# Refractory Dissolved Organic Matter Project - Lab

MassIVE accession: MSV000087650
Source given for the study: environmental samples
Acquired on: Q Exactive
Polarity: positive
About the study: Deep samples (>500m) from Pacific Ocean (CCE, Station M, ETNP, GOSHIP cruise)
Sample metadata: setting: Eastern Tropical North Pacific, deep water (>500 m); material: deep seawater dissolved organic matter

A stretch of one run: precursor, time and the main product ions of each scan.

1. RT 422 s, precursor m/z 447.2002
strong (>30%): 369.1694 429.1871 387.1817 341.1741 355.1535 403.1684 415.1765 401.1952 323.1635 351.1584

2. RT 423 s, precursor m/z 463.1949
strong (>30%): 463.1979
weak (<5%): 445.1786 431.1671 385.1607 403.1747 353.1395 357.1709 339.1598 367.1845 325.1431

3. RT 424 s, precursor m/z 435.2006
strong (>30%): 417.1899 357.1695 403.1780 339.1584 250.1070 375.1796 343.1540 315.1584 329.1744 297.1471

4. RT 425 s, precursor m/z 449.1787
strong (>30%): 449.1743
medium (5-30%): 417.1491 371.1866
weak (<5%): 431.2127 405.1867 389.1569 357.1691 371.1487 339.1600 389.2021

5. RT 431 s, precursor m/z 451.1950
strong (>30%): 451.1992
medium (5-30%): 419.1692 313.1425 373.1635 331.1539 359.1486 327.1585
weak (<5%): 433.1854 391.1799 341.1371

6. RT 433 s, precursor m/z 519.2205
strong (>30%): 519.2264
medium (5-30%): 501.2073
weak (<5%): 487.2013 475.1964 219.1010 475.2304 441.1888 501.2483 423.1811 367.1541

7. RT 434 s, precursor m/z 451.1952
strong (>30%): 451.1997
medium (5-30%): 373.1649 419.1698 331.1548 391.1767 299.1272
weak (<5%): 341.1381 271.1330 433.1833 355.1522

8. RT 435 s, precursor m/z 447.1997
strong (>30%): 447.2063
medium (5-30%): 369.1698 415.1745 309.1473 429.1855 355.1538 387.1808 341.1742 401.1950
weak (<5%): 327.1594

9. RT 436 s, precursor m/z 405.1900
strong (>30%): 405.1925
medium (5-30%): 327.1608 345.1721 387.1823 299.1655 285.1495 313.1451 373.1669 359.1878 331.1561

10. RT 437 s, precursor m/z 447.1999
strong (>30%): 447.2062
medium (5-30%): 387.1808 369.1707 309.1489 415.1746 327.1596 341.1750 355.1544 429.1861 351.1582

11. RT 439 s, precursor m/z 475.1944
strong (>30%): 475.1898
weak (<5%): 457.1743 443.1620 431.2021 415.1715 397.2020 457.2346 397.1609 337.1424 369.1693

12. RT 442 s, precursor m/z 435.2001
strong (>30%): 357.1720 375.1788 403.1745 417.1880 343.1569 325.1451 297.1503 339.1608 375.1472 283.1335

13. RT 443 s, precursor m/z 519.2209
strong (>30%): 519.2264
medium (5-30%): 487.2000 501.2032 475.2352
weak (<5%): 339.1604 457.2241 167.0695 395.1844 427.1775 123.0797

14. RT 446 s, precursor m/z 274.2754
strong (>30%): 274.2734
weak (<5%): 256.2632

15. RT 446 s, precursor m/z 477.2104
strong (>30%): 445.1887 459.1970 339.1578 399.1787 357.1659 417.1931 367.1558 353.1747 433.2194 371.1870

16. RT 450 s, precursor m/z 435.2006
strong (>30%): 435.2057
medium (5-30%): 403.1797 357.1700 375.1808 343.1544 339.1591 297.1485 417.1859 315.1597 385.1636

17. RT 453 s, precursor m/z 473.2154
strong (>30%): 455.2010 441.1955 413.1969 395.1856 349.1811 335.1657 427.2090 399.1837 377.1762 353.1763

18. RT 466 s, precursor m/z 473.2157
strong (>30%): 473.2222
medium (5-30%): 455.1994
weak (<5%): 441.1892 413.1928 381.1700 377.1718 429.1854 353.1740 367.1895 335.1631

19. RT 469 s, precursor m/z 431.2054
strong (>30%): 431.2107
medium (5-30%): 371.1880 353.1765 413.1949 325.1810 399.1816 339.1604 385.2007 311.1659 293.1557

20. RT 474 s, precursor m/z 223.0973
strong (>30%): 217.0643 203.0486
medium (5-30%): 195.1161 193.0644 211.0538 187.0544 179.0494 208.1241 221.0590 189.0696

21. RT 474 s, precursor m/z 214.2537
strong (>30%): 214.2523
medium (5-30%): 213.0695 214.0754

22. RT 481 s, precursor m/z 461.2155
strong (>30%): 429.1884 443.2007 383.1873 341.1762 365.1738 401.1942 323.1626 337.1802 355.1917 417.1802

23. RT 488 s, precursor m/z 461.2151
strong (>30%): 461.2215
medium (5-30%): 429.1915 443.2019 401.1959
weak (<5%): 369.1701 383.1854 351.1587 417.2296 341.1698 323.1637

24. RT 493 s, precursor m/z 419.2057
strong (>30%): 419.2094
medium (5-30%): 387.1792 359.1844 341.1736 327.1580 277.1032 401.1940 299.1628 345.1690 313.1433

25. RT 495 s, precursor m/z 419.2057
strong (>30%): 419.2092
medium (5-30%): 341.1743 387.1811 327.1595 359.1530 359.1875 369.1690 299.1638 313.1797 401.1919

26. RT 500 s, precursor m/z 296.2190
strong (>30%): 296.2185
weak (<5%): 264.1926 191.1421 278.1217 282.0492

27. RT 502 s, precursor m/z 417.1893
strong (>30%): 417.1870
weak (<5%): 339.1942 399.2189 357.1691 339.1571 357.2035 353.1735 343.1902 399.1752 385.1622

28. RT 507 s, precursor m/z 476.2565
strong (>30%): 96.0803 378.2777
medium (5-30%): 188.1064 223.1477 189.1631 265.1942 187.1474 136.0749 185.1322 225.1629

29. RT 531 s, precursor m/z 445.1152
strong (>30%): 445.1149
weak (<5%): 430.0926 367.1873 339.1940 367.2256 427.2110 385.2007

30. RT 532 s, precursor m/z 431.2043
strong (>30%): 431.2006
medium (5-30%): 399.1765
weak (<5%): 371.1835 311.1646 416.0710 413.2361 371.2234 353.2118 339.1953 353.1752

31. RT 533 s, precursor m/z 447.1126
strong (>30%): 447.1132
weak (<5%): 369.2079 415.1722 432.0945 429.2288 337.1818 403.2122 411.1793 387.2217 355.1933

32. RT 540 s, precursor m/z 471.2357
strong (>30%): 471.2405
medium (5-30%): 393.2060
weak (<5%): 439.2104 453.2230 255.1366 365.1723 147.1157 397.1996 133.1000 453.2666

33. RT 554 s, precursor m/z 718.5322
strong (>30%): 718.5316 475.3489
medium (5-30%): 476.3506
weak (<5%): 266.1700

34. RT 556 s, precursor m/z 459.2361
strong (>30%): 459.2403
weak (<5%): 399.2159 427.2118 381.2040 415.2445 191.1057 381.2420 231.1379 367.1909 342.2640

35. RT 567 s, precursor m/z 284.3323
strong (>30%): 284.3303
weak (<5%): 210.1558 166.1662

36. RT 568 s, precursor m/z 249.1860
strong (>30%): 249.1839 193.1216
weak (<5%): 137.0592

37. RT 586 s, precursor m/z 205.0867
strong (>30%): 145.1003 159.1160 177.0900 177.1267 145.0638 187.1113 190.0770 163.0751 135.1160 163.1112

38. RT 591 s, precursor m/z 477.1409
strong (>30%): 477.1441
medium (5-30%): 255.0842 441.2293 209.0799 231.1361 286.8526 277.1777 102.9219 267.8401 349.2352

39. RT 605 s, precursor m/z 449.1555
strong (>30%): 133.0644 421.1332
medium (5-30%): 426.1385 444.1493 403.1231 383.0963
weak (<5%): 370.0386 408.1277 368.0398

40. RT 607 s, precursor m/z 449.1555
strong (>30%): 421.1334 426.1383
medium (5-30%): 403.1229 444.1502 383.0967
weak (<5%): 408.1282 406.1169 133.0635 365.0835 449.1553

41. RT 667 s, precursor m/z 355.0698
strong (>30%): 355.0710 285.0088 91.0596 303.0193 91.0537 268.9774 286.9879
medium (5-30%): 114.0694 114.0775 73.0479

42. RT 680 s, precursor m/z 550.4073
strong (>30%): 550.4060
medium (5-30%): 468.3734
weak (<5%): 210.1091 266.1348 382.3665 417.7155

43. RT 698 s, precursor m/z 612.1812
strong (>30%): 357.0670 355.0690 239.0943 91.0569 356.0696 299.0611 301.0585
medium (5-30%): 167.0550 241.0913 285.0088

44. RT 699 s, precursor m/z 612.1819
strong (>30%): 357.0670 355.0691 239.0944 91.0569 299.0610 356.0699 301.0589
medium (5-30%): 167.0550 241.0914 285.0088

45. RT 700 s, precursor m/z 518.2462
strong (>30%): 376.3180 390.3336
medium (5-30%): 377.3214 368.3521 391.3370 336.3257
weak (<5%): 369.3553 337.3291

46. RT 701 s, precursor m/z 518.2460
strong (>30%): 376.3178 390.3334
medium (5-30%): 368.3517 336.3254 377.3211
weak (<5%): 391.3370

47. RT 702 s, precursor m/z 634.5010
strong (>30%): 634.5012 376.3173
medium (5-30%): 281.1717
weak (<5%): 120.0950 417.2264 227.1984 434.6619 91.0984 126.1381 332.8737

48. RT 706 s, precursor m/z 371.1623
strong (>30%): 371.1617
weak (<5%): 356.2373 328.2057 182.8381 149.9886 110.8937 68.9993 87.0827

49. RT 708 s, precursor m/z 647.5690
strong (>30%): 647.5671
weak (<5%): 519.3709 557.5055 601.4980 199.0553 360.3901 137.8332 290.3345 453.3565 505.2682

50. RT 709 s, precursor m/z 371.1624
strong (>30%): 371.1615
weak (<5%): 342.2217 356.2383 68.9638 182.8876 134.0374 135.8470 262.2617 258.9746 61.9464

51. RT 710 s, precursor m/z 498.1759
strong (>30%): 319.3018 341.3080 194.8278 369.1347 265.2324 219.2112 495.0399 370.1017 52.0464 210.0163

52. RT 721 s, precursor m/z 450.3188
strong (>30%): 360.3228 450.3182
medium (5-30%): 358.3073 404.3133
weak (<5%): 376.3170

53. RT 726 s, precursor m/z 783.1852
strong (>30%): 783.1840
weak (<5%): 125.8780 259.0381 342.2279 403.2596 428.1546 127.1220 239.2904 315.7463 236.8133

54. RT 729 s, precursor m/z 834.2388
strong (>30%): 299.0609 239.0944 355.0690 167.0549 357.0667 356.0694 301.0584 300.0617 359.0270 91.0569

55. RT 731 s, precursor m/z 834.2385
strong (>30%): 299.0610 239.0944 355.0689 167.0550 357.0671 301.0587 300.0618 359.0275 356.0697
medium (5-30%): 91.0569

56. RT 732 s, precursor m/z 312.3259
strong (>30%): 312.3273
weak (<5%): 188.8370 78.8953 168.9622 214.9633 207.8799 78.9541

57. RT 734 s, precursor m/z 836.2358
strong (>30%): 357.0669 301.0583 239.0944 299.0613 167.0548 300.0619 355.0689 361.0252 241.0913 356.0700

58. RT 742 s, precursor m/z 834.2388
strong (>30%): 299.0609 239.0943 355.0689 167.0549 357.0670 359.0272 301.0584 356.0692 300.0613
medium (5-30%): 91.0569

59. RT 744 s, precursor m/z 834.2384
strong (>30%): 299.0608 239.0942 355.0688 357.0667 167.0548 359.0270 301.0584 300.0612 356.0696
medium (5-30%): 91.0568

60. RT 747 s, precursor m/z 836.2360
strong (>30%): 357.0663 301.0577 239.0938 299.0603 167.0546 300.0609 361.0245 355.0696 241.0904 356.0682

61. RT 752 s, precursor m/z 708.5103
strong (>30%): 495.2636 551.3263
medium (5-30%): 607.3887 439.1984 227.2009 708.5139
weak (<5%): 156.0819 583.4431 695.7012 660.7949

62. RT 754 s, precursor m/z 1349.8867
strong (>30%): 686.4369 687.4393 685.4349
medium (5-30%): 937.4695 236.9418 447.4651 363.6722 64.0972 288.8064 133.0878

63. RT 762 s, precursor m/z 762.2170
strong (>30%): 301.0583 361.0249 299.0609 167.0548 91.0569 300.0611 239.0943 241.0911 360.0275 302.0590

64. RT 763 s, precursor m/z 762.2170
strong (>30%): 301.0581 361.0248 299.0607 167.0547 300.0609 239.0940 91.0568 359.0277
medium (5-30%): 241.0911 360.0270

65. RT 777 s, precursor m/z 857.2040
strong (>30%): 857.2032
weak (<5%): 683.9981 591.5419 187.8368 299.7428 560.1833 558.9355 338.1525 92.0211 483.9337

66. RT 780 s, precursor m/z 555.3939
strong (>30%): 315.1765 314.1831 313.1799
medium (5-30%): 555.3944 263.1973
weak (<5%): 264.2011 315.0643 432.7479 426.4410 168.8100

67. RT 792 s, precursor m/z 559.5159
strong (>30%): 559.5161

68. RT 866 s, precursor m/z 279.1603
strong (>30%): 149.0228 279.1600 255.8783
medium (5-30%): 127.1202 177.7920 261.1486 219.0985 85.0601 76.9464 85.0547

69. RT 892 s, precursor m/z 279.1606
strong (>30%): 149.0226 279.1599
medium (5-30%): 245.2433 219.1012 233.1145 219.1373 83.0322 261.1490 176.1052

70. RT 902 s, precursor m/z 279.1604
strong (>30%): 149.0230 279.1602 219.1011
medium (5-30%): 233.1164 191.1061 99.0651 134.9146 147.0791 271.0546 261.1116

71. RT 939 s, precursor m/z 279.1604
strong (>30%): 149.0226 219.1013 261.1479 261.1125
medium (5-30%): 233.1161 215.1059 167.0329 119.9963 268.1902 150.9671

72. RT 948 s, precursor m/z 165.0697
strong (>30%): 165.0693
weak (<5%): 137.0959 147.0795 137.0589 123.0803 109.0646 123.0436 119.0851 109.1008 141.0650
